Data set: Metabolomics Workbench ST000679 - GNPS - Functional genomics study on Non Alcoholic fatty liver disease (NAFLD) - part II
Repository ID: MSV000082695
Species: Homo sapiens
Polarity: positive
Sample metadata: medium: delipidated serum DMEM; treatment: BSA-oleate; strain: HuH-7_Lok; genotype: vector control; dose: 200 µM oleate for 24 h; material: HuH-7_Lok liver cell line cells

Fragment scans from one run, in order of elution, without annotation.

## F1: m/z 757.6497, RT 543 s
over 20%: 757.638 | 5 to 20%: 675.641 | up to 5%: 59.063	184.071	573.480	672.638	675.693	698.495	699.594	699.619

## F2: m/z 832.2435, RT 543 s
over 20%: 355.069	832.239 | 5 to 20%: 281.051	503.106 | up to 5%: 221.083	341.014	415.031	429.087	601.516	772.591

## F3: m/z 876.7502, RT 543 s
over 20%: 841.723	876.752 | 5 to 20%: 559.470	575.502	577.515	587.498 | up to 5%: 561.486	573.487	589.513	603.528

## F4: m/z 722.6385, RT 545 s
over 20%: 423.349	603.533	722.634 | 5 to 20%: 451.379	522.524	687.614 | up to 5%: 409.331	617.547	704.693	705.615

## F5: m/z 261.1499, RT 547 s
over 20%: 98.974	99.982	139.997	141.003	158.997	159.036	159.994	160.033	201.068	243.217

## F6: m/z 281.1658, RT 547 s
over 20%: 149.023	150.026	151.028	281.167 | 5 to 20%: 206.092	207.091 | up to 5%: 121.030	122.032	123.035	205.086

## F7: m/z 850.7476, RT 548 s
over 20%: 575.501	577.504	815.702	850.740 | 5 to 20%: 549.485	551.448	561.486	563.502	579.466	591.513

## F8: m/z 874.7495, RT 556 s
over 20%: 575.491	874.750 | 5 to 20%: 577.501	601.514	603.519	839.708	857.727 | up to 5%: 563.504	589.499	605.517

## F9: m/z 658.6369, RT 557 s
over 20%: 640.627	658.645 | 5 to 20%: 360.352 | up to 5%: 367.339	369.355

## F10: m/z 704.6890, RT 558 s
over 20%: 686.674	704.683 | 5 to 20%: 184.073	292.298	320.332	367.337	385.348 | up to 5%: 318.313	338.344	668.654

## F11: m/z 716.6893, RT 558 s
over 20%: 575.502	601.499	601.529	699.577	699.604	716.693 | 5 to 20%: 356.976	367.340	384.335	609.257

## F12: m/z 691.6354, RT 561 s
over 20%: 301.140	413.266 | 5 to 20%: 383.331 | up to 5%: 384.335	409.385	576.507

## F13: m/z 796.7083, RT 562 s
over 20%: 577.518	796.712 | 5 to 20%: 505.462	779.707 | up to 5%: 313.272	339.288	479.444	523.475	655.558	761.697

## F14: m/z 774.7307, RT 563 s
over 20%: 522.523	756.720	774.727 | 5 to 20%: 505.423	540.536 | up to 5%: 264.269	502.496	504.512	739.654	757.654

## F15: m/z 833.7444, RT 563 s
over 20%: 522.458	548.475	549.488	550.490	816.681 | 5 to 20%: 88.112	521.456	547.471	577.508	578.522

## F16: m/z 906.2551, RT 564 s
over 20%: 906.256 | 5 to 20%: 341.019	355.069	429.087	589.521	603.534	605.533	870.765	871.761 | up to 5%: 604.535

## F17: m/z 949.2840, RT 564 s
over 20%: 949.281 | up to 5%: 59.063	102.129	578.521	603.515	605.547	627.552	867.639	913.804	931.812

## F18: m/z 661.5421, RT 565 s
over 20%: 241.194	292.304	293.207	301.145	367.344	379.324	381.355	643.507	643.649	643.679

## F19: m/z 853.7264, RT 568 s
over 20%: 853.735 | 5 to 20%: 552.505	564.508	577.516	578.523	579.500	580.501 | up to 5%: 563.501	592.532	836.733

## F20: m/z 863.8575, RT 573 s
over 20%: 563.470	564.468	578.520	603.533	604.538	846.723 | 5 to 20%: 550.487	576.509	577.517	591.508

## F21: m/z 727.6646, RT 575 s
over 20%: 482.428	727.664 | 5 to 20%: 453.393	454.396	468.415	481.425	496.442	510.460	524.476	692.649

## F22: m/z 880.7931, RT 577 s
over 20%: 563.503	577.518	591.533	880.786 | 5 to 20%: 575.502	579.519	580.500	581.499	845.756	863.762

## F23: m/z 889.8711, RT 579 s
over 20%: 549.487	550.488	576.504	577.520	578.521	590.482	603.531	604.537	872.740	889.866

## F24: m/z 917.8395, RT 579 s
over 20%: 592.499	603.534	604.535	617.513	618.517	630.551	882.761	900.772 | 5 to 20%: 578.522	602.521

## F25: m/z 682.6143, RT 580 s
over 20%: 365.318	369.351	383.331	647.633	665.462	665.591	682.606 | 5 to 20%: 297.242	339.288	665.644

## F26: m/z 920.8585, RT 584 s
over 20%: 575.501	603.533	604.538	605.543	620.532	621.536	631.565	885.787	903.795 | 5 to 20%: 601.518

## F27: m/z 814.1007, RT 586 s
over 20%: 184.075	522.525	545.454	547.468	786.774 | 5 to 20%: 533.469	543.451	573.491	629.543	804.771

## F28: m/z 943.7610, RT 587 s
over 20%: 602.521	603.532	604.536	619.530	620.532	628.537	643.526	644.531	908.775	926.784

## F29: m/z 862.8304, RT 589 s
over 20%: 88.113	549.486	575.503	577.518	603.534 | 5 to 20%: 551.500	563.465	589.481	845.739 | up to 5%: 591.500

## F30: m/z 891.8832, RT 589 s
over 20%: 577.516	578.520	891.880 | 5 to 20%: 88.113	547.471	591.498	592.501	604.537	804.775	874.756
